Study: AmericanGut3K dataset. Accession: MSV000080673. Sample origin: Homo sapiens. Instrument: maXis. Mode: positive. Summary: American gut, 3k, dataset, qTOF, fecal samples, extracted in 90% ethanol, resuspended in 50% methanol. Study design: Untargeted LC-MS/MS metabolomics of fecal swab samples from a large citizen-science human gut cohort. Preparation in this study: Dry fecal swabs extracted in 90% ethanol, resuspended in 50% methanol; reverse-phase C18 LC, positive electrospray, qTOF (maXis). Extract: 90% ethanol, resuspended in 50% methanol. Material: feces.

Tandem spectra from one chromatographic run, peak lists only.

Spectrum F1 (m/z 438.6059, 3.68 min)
89.0593 999
133.0846 684
177.1112 409
221.1387 280
124.0820 265
155.0993 215
188.1026 149
90.0623 128
166.0934 126
146.0923 122
102.0664 105
199.1288 80
175.0921 76
210.1198 76
168.0600 64
265.1642 64
144.0749 64
103.0358 59

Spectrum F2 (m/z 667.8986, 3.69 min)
133.0854 999
89.0602 788
177.1113 515
667.9003 499
665.9213 252
665.4196 243
656.9050 240
265.1644 180
221.1417 143
659.3909 135
155.0985 133
657.4069 128
124.0803 105
243.1512 99
659.8899 99
87.0451 91
199.1254 90
210.1177 80

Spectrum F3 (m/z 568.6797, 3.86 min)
133.0857 999
89.0604 784
177.1115 493
166.0917 322
221.1397 262
144.0765 253
563.0027 251
232.1298 199
188.1062 174
215.1271 168
199.1255 154
309.1898 137
563.3411 127
210.1157 124
254.1449 120
563.6700 104
134.0894 102
219.1106 102

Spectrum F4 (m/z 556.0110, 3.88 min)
133.0857 999
177.1114 690
89.0602 607
215.1275 319
124.0810 225
199.1236 200
87.0425 190
146.0937 164
221.1380 160
155.0993 144
190.1227 130
102.0671 121
131.0697 105
168.1078 99
210.1172 98
103.0410 94
80.0552 89
188.1063 86

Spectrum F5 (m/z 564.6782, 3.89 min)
89.0602 999
133.0856 900
177.1125 652
221.1372 311
102.0683 208
199.1236 200
155.0992 197
124.0815 186
80.0542 183
87.0454 123
146.0932 110
166.0939 107
265.1631 106
243.1505 105
175.1003 103
144.0781 100
103.0366 95
283.1754 85

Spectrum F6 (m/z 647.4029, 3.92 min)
215.1283 999
647.4048 265
303.1786 151
629.3708 143
216.1321 134
259.1564 118
133.0853 87
611.3666 81
89.0608 77
177.1122 75
630.3793 42
260.1572 37
612.3612 31
347.2049 31
241.1437 28
304.1809 27
115.0741 25
197.1162 25

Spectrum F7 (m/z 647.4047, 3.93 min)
215.1277 999
647.4058 303
259.1528 171
216.1300 150
133.0852 131
611.3652 115
303.1788 109
629.3687 81
89.0610 61
197.1153 61
241.1477 59
125.0973 49
260.1548 49
177.1118 48
630.3690 43
435.2749 35
612.3690 33
135.0820 31

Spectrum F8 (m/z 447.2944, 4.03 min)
447.2932 999
428.3158 652
429.3137 281
89.0559 36
271.1931 36
145.0999 35
253.1999 34
128.0711 33
161.1310 31
190.1465 31
372.6817 29
445.2323 29
403.2234 29
316.1455 28
274.2299 27
224.1576 26
430.3350 26
133.0820 25

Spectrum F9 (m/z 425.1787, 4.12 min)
425.1768 999
117.0905 225
175.1313 219
365.1614 217
305.1408 158
233.1740 138
177.1302 117
371.2617 111
121.0748 106
165.1287 104
141.0807 94
423.1911 92
133.0881 79
145.1085 79
163.1099 75
345.1836 73
303.1676 67
113.0609 65

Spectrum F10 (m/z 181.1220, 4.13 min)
181.1201 999
159.9708 253
135.1147 183
95.0888 130
163.1108 87
125.9633 79
151.9535 79
121.0627 66
113.9652 55
123.1137 53
125.0157 53
163.0721 53
152.0612 49
117.9905 40

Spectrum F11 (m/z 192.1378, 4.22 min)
192.1400 999
119.0508 464
105.9598 114
133.0637 114
170.9751 108
113.0624 104
119.0346 101
131.0826 101
173.0642 85
115.0513 72
85.0628 55

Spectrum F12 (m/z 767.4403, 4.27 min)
767.4380 999
199.1304 213
155.0974 187
765.4425 158
427.2391 102
465.1687 98
475.1360 98
661.7343 98
251.1427 96
95.0522 92
219.1219 92
299.0962 87
498.2319 87
199.1079 85
226.9943 85
89.0593 83
701.3730 83
752.4827 83

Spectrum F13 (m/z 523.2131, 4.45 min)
89.0593 999
403.1775 848
521.3246 780
463.1768 767
182.0811 630
429.9195 575
448.2984 575
142.0757 547
459.7726 547
317.1867 534
445.2003 534
283.1306 520
396.1163 520
520.3109 520
117.0684 493
166.0889 493
331.1877 479
458.1215 465

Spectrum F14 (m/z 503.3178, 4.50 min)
133.0867 999
143.0881 872
381.1931 872
201.1261 844
119.0844 703
249.1752 675
337.1947 577
91.0556 549
178.0741 521
409.9530 521
221.1402 492
200.0906 478
290.0663 464
309.6870 464
201.1609 450
309.1418 450
459.2074 450
121.0648 436

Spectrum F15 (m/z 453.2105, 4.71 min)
453.2044 999
451.1957 218
333.1640 190
194.1649 185
451.2328 180
133.1078 159
173.1332 128
121.0985 126
393.1862 118
137.0971 113
175.1472 108
83.0508 105
389.0836 105
373.1379 103
191.1162 100
225.1034 100
334.1108 95
149.1270 90

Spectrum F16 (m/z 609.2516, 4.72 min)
609.2559 999
188.1032 166
551.2299 132
429.1926 127
81.0698 123
283.2238 107
479.2667 104
549.2242 104
156.0968 98
489.2169 95
415.1501 93
344.2118 91
553.2623 91
177.1192 89
438.2433 89
148.0753 86
403.2025 84
462.2258 84

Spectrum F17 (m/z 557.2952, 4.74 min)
557.2956 999
117.0899 207
541.3849 198
175.1314 194
555.3217 115
131.0699 96
133.0854 96
233.1748 95
555.2690 88
542.3920 71
283.1735 62
527.3235 61
189.1174 47
375.2194 47
149.1048 46
284.0772 46
537.8439 46
241.1550 42

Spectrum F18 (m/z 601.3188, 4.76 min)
601.3165 999
599.2694 456
117.0559 187
177.1098 163
539.2418 108
188.0996 88
205.1132 84
347.1759 76
479.2305 74
538.9268 69
117.0926 63
406.2554 63
89.0575 59
179.0865 58
185.1354 58
210.1131 58
379.2477 55
95.0878 53

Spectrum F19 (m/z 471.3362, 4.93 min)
171.1378 999
453.3059 159
172.1409 134
469.2063 106
454.3100 57
471.3409 29
133.0853 28
147.1161 24

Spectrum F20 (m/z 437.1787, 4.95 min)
171.1394 999
391.1464 724
409.1551 536
414.1599 463
430.1320 371
392.1512 323
435.2701 244
433.1568 227
407.1175 220
393.1426 196
277.0069 185
388.3073 134
423.2726 134
240.0145 127
376.2376 127
240.9979 120
349.1596 117
353.2244 117

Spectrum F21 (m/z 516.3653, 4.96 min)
171.1379 999
514.3589 268
497.3324 205
172.1423 93
133.0855 54
89.0601 47
498.3372 39
177.1128 28
516.3630 24

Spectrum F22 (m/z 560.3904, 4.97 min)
171.1376 999
558.3851 558
541.3582 237
172.1415 97
133.0857 73
542.3599 68
89.0589 62
177.1114 34
560.3877 33

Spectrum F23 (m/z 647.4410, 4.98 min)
171.1379 999
647.4424 359
629.4114 168
172.1409 113
89.0604 75
630.4089 69
133.0844 62
177.1122 28
221.1367 22
303.2167 21

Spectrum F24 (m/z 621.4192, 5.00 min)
621.4183 999
540.0034 652
393.9695 235
558.0181 202
477.9878 199
245.9361 183
475.9946 179
331.9530 165
455.9892 155
287.9470 154
289.9409 152
247.9327 151
246.9208 150
413.9775 136
243.9407 120
269.9376 113
212.9143 110
329.9592 110

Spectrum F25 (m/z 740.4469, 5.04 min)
740.4472 999
693.2935 34
737.5139 29
704.7643 26
325.1591 22
177.1151 22
392.1652 20
679.3982 20
135.1164 20
276.1577 20
262.1243 19
435.2061 18
657.1844 18
736.4766 18
274.1952 17
401.1502 17
133.0833 16
737.0950 16

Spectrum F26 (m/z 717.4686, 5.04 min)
171.1376 999
717.4651 138
89.0601 102
172.1415 100
133.0868 82
409.1569 82
221.1410 54
391.1524 52
671.3063 48
303.2128 41
177.1165 40
373.1361 40
217.1652 39
689.3146 32
127.1092 31
715.4149 29
222.1391 28
672.2946 27

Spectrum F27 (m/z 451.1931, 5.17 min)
287.2012 999
449.3238 726
149.1330 405
269.1862 345
405.1619 301
426.1414 257
428.1740 229
209.1536 220
444.1496 201
423.1737 197
147.1177 194
421.1399 160
306.2100 157
446.1927 157
305.2134 153
150.1327 132
424.1748 132
270.1796 130

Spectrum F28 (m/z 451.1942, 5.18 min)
287.2001 999
449.3221 659
444.1500 480
421.1362 392
405.1610 362
269.1895 359
428.1750 336
387.1542 235
423.1830 225
426.1492 209
451.1964 206
213.1618 199
270.1815 183
107.0851 160
149.1340 157
305.2137 157
389.2021 157
201.0349 153

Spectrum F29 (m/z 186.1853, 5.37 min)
186.1850 999
145.9523 192

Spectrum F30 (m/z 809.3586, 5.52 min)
809.3593 999
749.3409 261
730.3873 155
121.1037 135
223.1512 135
197.1325 131
751.3452 131
750.3395 114
141.0688 112
185.1328 108
169.1039 106
569.2730 104
609.3174 104
133.0869 102
307.2155 102
689.3153 100
629.2838 97
157.1023 93

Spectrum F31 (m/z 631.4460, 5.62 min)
199.1690 999
631.4431 153
613.4168 115
200.1729 109
133.0858 56
89.0598 49
614.4171 31
177.1107 23

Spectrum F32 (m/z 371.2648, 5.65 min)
121.0638 999
147.0808 268
161.0946 183
173.0977 178
353.2469 145
335.2393 103
219.1729 85
237.1858 76
122.0685 70
249.1825 70
149.1362 65
201.1596 63
81.0760 62
329.2071 61
155.1433 59
354.2513 59
289.1761 55
127.0792 50

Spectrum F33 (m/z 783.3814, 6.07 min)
781.4050 999
783.3765 945
721.3720 263
723.3535 212
543.2930 176
661.3506 170
133.0853 162
177.1148 142
663.3377 139
89.0590 133
780.3914 123
541.3158 109
423.2523 105
291.2319 97
781.5151 97
779.3887 85
722.3735 79
147.1150 78

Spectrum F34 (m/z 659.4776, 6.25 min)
227.2006 999
228.2039 145
659.4775 145
133.0857 106
641.4473 102
89.0597 97
177.1127 66
642.4490 34
221.1386 30
247.2054 26
291.2331 25
656.4416 21

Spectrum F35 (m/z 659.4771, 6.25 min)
227.2007 999
659.4771 261
641.4478 167
228.2039 152
133.0857 116
89.0599 101
177.1115 83
642.4504 55
221.1377 48
656.4427 33
656.9446 27
291.2324 26
247.2063 24
265.1654 24
199.1259 24
243.1521 21

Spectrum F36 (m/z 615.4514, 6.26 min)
227.2006 999
228.2038 148
615.4508 131
597.4216 129
133.0856 97
89.0599 81
177.1115 54
598.4227 42
221.1384 24

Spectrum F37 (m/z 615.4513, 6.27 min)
227.2004 999
615.4515 216
597.4210 203
228.2041 137
133.0857 108
89.0595 76
177.1124 72
598.4256 66
221.1387 36

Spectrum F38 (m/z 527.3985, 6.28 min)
227.2004 999
509.3688 183
228.2039 159
527.3971 64
133.0850 61
510.3712 53
89.0600 50
177.1124 44

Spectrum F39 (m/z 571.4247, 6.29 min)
227.2004 999
553.3939 157
228.2042 154
571.4237 104
133.0858 65
554.3970 61
89.0597 56
177.1122 44

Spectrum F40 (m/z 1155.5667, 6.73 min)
1155.5613 999
1153.5745 313
1035.5205 201
1095.5389 183
1152.5724 105
915.4807 104
855.4453 94
1036.5181 84
1151.5702 81
795.4293 71
1093.5555 68
1096.5475 66
533.3705 61
1037.5249 61
975.4936 57
976.4806 55
622.0309 52
183.1141 51

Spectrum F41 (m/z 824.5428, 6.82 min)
824.5438 999
255.2313 53
820.5847 49
256.2339 36
595.3281 30
821.5918 19
257.2383 19
177.1120 17
821.5358 16
822.5433 13

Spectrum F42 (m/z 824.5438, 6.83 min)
824.5436 999
255.2299 53
820.5900 37
256.2358 36
133.0852 28
595.3312 22
821.5173 21
257.2371 16
821.5806 13
822.5671 12

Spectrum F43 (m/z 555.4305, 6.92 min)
255.2320 999
537.3988 190
256.2346 156
538.4020 66
555.4294 63
89.0595 43
177.1122 23
133.0853 21

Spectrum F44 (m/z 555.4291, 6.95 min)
255.2318 999
256.2359 173
537.3990 158
555.4303 74
538.4017 59
133.0854 40
89.0599 30
257.2373 23
553.3317 22

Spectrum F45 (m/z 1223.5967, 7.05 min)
171.1194 999
135.1177 987
213.1640 899
1161.6143 862
163.1352 812
1103.5969 724
129.0687 687
289.1926 687
440.3387 687
229.1015 650
875.5550 650
1211.1543 650
1163.6049 612
89.0613 587
392.2133 587
559.3877 587
1164.5770 587
779.8555 562

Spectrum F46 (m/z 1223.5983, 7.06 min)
1163.6190 999
1164.6111 692
1103.5642 632
1166.6111 623
131.0864 598
185.0949 563
843.5384 521
1219.6931 521
559.4208 512
983.5148 512
1221.6666 512
1043.5635 495
351.2144 444
177.1724 435
745.4738 410
360.3194 401
263.2389 393
1105.4819 393

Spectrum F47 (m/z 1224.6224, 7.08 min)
1224.6201 999
173.1352 273
1163.6116 237
983.5369 210
1160.5769 193
923.5129 190
351.2318 188
133.0858 185
131.0837 182
1164.5911 177
1220.6688 171
169.1019 168
1044.5370 163
175.1136 160
925.5096 152
1221.7755 149
1222.6442 146
1054.1312 135

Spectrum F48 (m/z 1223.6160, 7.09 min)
1223.6122 999
1163.5941 132
1164.6115 121
95.0861 119
983.5309 117
1043.5576 116
1165.6155 114
924.5389 94
416.2811 81
177.1115 77
923.5222 77
863.4919 74
1221.6674 74
121.1006 72
1104.5813 72
169.1006 71
1219.6573 71
190.9453 69

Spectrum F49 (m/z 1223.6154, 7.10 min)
1223.6226 999
1103.5775 265
1221.6298 175
1163.6069 145
923.5137 132
1043.5413 116
541.4232 105
1164.6210 105
1164.5903 103
683.4048 99
207.1179 97
743.4459 95
1219.6786 93
983.5246 91
565.4782 76
237.1650 74
427.3275 72
125.1336 71

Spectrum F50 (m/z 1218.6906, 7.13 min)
1214.6371 999
1157.6378 786
1103.5593 779
1215.6141 668
1164.6112 588
601.4318 573
1145.5774 566
133.0871 551
1163.6107 529
1216.6429 521
1215.6842 478
1159.6182 470
149.1331 441
281.2191 426
223.1538 419
1043.5610 419
675.4554 389
199.1449 382

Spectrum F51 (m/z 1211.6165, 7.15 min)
1211.6223 999
1209.6387 447
1208.6493 172
1207.6437 152
1151.6132 108
1149.6216 92
1031.5674 86
1091.6067 76
1091.5742 74
971.5289 73
1152.5996 65
1198.6252 46
1032.5677 45
972.5228 42
1089.6168 42
1153.6128 41
175.1492 40
177.1140 39

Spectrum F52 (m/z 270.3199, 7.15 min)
153.0917 999
95.0947 749
193.1558 635
85.1026 590
254.1040 522
198.1025 431

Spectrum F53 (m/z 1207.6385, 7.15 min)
1204.6986 999
649.4716 861
1029.5814 847
971.5140 792
1149.6229 744
972.5454 716
1091.5753 696
1151.5704 689
1151.6096 655
1205.6915 648
1091.6091 613
1152.6379 586
1203.8158 572
183.1206 544
255.2104 531
1092.5913 531
1027.5676 517
187.1504 510

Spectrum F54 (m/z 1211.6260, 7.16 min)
1211.6259 999
1209.6405 445
1151.5959 186
1208.6464 133
1207.6250 124
1091.5881 107
1152.6249 83
1031.5488 81
971.5370 68
173.1342 62
1150.6382 57
911.4988 51
1032.5863 46
1149.6262 44
197.1350 43
851.4892 40
1089.6006 39
199.1475 39

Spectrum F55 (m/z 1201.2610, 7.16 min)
1197.6107 999
1198.6283 508
1201.2538 410
541.4058 292
1199.5854 218
1199.6444 209
1196.6390 203
601.4257 200
1141.6125 189
1196.5939 189
175.1088 187
1144.6531 185
1017.5407 173
223.1473 164
1142.6279 164
209.1295 151
133.0860 149
185.1257 149

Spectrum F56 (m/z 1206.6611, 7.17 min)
1149.6169 999
1143.6241 932
185.1339 910
1029.5980 880
173.1301 829
1151.6000 777
1202.8013 740
1091.5719 733
1206.6644 733
1089.5864 725
1092.5948 674
121.0984 666
169.0988 666
159.1113 644
1150.5732 629
1202.7023 599
1204.6761 584
249.1697 548

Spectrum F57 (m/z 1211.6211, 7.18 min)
1211.6174 999
1209.6436 459
1152.6002 132
1208.6342 125
1207.6267 85
1207.6697 83
1151.5798 79
1091.5715 69
1031.5521 62
1092.5902 56
911.4919 52
1032.5582 45
1153.6191 44
1089.6061 44
852.5095 40
221.1423 37
155.0844 36
197.1298 35

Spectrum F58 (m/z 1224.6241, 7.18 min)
1224.6211 999
1164.6067 207
1163.5936 157
1103.5878 145
1104.5758 131
1165.6219 129
1221.7645 102
171.1188 100
1222.6515 97
1044.5940 91
864.4919 90
1220.6935 88
1221.6571 85
1220.7787 79
133.0850 77
1222.5818 74
1043.5531 73
145.1015 72

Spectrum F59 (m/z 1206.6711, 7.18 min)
1091.5731 999
1204.6862 896
1151.5895 851
1149.6138 844
185.1323 793
1031.5713 774
171.1169 702
1202.8141 567
971.5370 541
253.1963 496
1147.6096 496
909.5307 490
1150.6002 490
1142.5964 477
1082.6055 470
1203.7922 470
295.1850 464
197.1314 451

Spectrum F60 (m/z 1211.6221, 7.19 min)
1211.6223 999
1209.6378 443
1091.5663 121
1208.6377 97
1151.5839 88
1152.5830 78
1092.5747 72
1207.6272 62
1090.6163 42
1031.5594 39
1032.5635 38
1150.6462 38
1153.6248 38
791.4648 37
121.1002 37
971.5447 32
145.1021 29
1154.6603 29

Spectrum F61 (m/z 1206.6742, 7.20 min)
1151.5979 999
1091.5599 936
1206.6650 897
173.1323 776
161.1342 751
1204.6786 725
1149.6207 656
469.3789 636
169.1036 611
133.1013 573
223.1522 560
1202.7986 554
254.2031 528
1089.6151 522
1150.6084 477
1032.5670 458
1152.6001 458
278.1857 439

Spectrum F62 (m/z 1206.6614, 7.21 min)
1151.5981 999
1152.6116 764
1091.5929 748
1149.6205 695
1206.6726 695
1204.6893 668
1031.5524 652
213.1668 497
171.1164 438
530.4071 427
197.1331 401
589.4210 401
709.4702 401
1147.6409 401
911.5163 395
185.1299 390
253.1934 385
193.1252 363

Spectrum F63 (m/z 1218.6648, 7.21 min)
1163.6285 999
1103.5891 778
1043.5652 755
263.1828 732
803.4759 701
145.0991 656
1214.6394 656
923.5105 595
1104.5824 587
1164.5854 549
983.5212 541
161.1324 526
601.4192 496
1135.2288 496
683.4400 488
1215.6863 473
1218.6794 473
431.3101 458

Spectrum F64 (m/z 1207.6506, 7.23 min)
1207.6450 999
1151.6040 732
1091.5697 706
1152.6143 695
1031.5731 550
1149.6215 542
1204.6921 509
709.4717 438
1032.5524 390
529.4059 330
911.5184 327
159.1195 316
791.4726 316
912.5259 312
469.3893 308
225.1640 301
1203.7677 297
237.1647 286

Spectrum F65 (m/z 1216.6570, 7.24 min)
1212.6249 999
1213.6279 519
1214.6619 216
1152.6071 176
1032.5591 125
661.4472 108
173.1333 84
1153.5894 80
1163.5846 76
169.0997 75
185.1288 73
179.0882 70
1211.6393 70
541.4030 69
171.1194 65
1154.6068 65
852.4928 64
1159.0653 64

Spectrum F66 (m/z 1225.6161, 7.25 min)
1223.6190 999
1225.6149 337
1163.6028 156
1164.6172 122
171.1188 103
1103.5717 99
983.5236 73
923.5305 71
1222.6715 68
1043.5631 56
1104.5822 56
984.5392 53
1165.6080 53
137.1304 49
863.4879 47
147.1181 45
864.4979 44
131.0891 42

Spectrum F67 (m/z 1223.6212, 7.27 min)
1223.6218 999
1219.6604 103
1163.5892 94
1165.6085 74
1044.5424 74
1043.5688 66
1164.5911 65
1220.6791 60
1103.5803 57
173.1340 55
924.5169 53
923.5150 50
602.4244 39
1220.5720 38
1221.7067 37
321.2578 34
1165.6672 34
1221.5658 34

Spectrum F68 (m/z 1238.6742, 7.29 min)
1238.6663 999
1236.6550 950
1235.6577 845
172.1187 467
221.1315 417
227.1703 406
1177.6449 324
819.5043 318
1119.6207 313
1235.7731 302
1236.2799 302
1115.6339 296
1179.6614 291
1234.8136 291
175.1540 280
232.1344 274
857.0153 269
1057.6046 269

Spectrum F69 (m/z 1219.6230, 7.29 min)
1163.5953 999
1043.5541 675
157.1033 465
1216.8165 461
1103.5657 424
1165.6031 379
143.0838 374
1215.8268 365
743.4464 360
1044.5594 360
721.4740 351
129.0719 319
1217.7231 315
171.1208 306
841.5188 306
601.4283 301
209.1270 297
185.1328 292

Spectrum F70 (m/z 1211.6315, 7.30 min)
1211.6201 999
1209.6427 371
1151.6007 187
1091.5876 137
1031.5509 134
1152.6056 102
1032.5564 82
851.4901 77
1149.6292 76
1208.6578 64
1153.6124 62
1208.6124 61
791.4786 60
133.0881 57
1092.5793 57
911.5109 54
971.5279 54
1089.6018 51

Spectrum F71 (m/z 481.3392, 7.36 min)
283.2639 999
133.0844 334
177.1136 293
89.0591 253
479.3408 222
284.2683 182
353.2106 73
87.0380 68
265.1622 67
113.1301 57
239.1476 53
134.0864 44
221.1369 40
262.1731 39
119.0870 38
117.0921 37
155.0993 37
241.1215 37

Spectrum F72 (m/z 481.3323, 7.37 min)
283.2630 999
133.0849 330
284.2664 200
89.0597 141
479.3358 139
177.1116 92
239.2397 74
146.0933 46
353.2244 40
327.2061 37
112.1006 33
475.8248 33
117.0881 32
221.1362 31
285.2767 30
415.3457 29
478.2800 29
478.3187 28

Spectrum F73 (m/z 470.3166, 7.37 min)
283.2622 999
133.0845 258
470.3129 210
95.0836 141
109.1022 130
87.0419 126
467.5424 99
399.6882 95
351.7079 88
102.0713 71
377.6996 71
239.1543 67
351.2489 67
306.9795 65
283.1378 63
333.3137 63
419.2334 63
151.1531 59

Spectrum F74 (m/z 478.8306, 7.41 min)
283.2628 999
284.2669 235
89.0602 205
133.0934 191
177.1095 191
177.1272 164
166.1020 143
320.7403 136
364.3088 119
125.0594 112
221.1396 112
239.2422 109
165.0895 106
119.0829 99
144.0792 99
325.2715 99
109.0966 95
445.0663 95
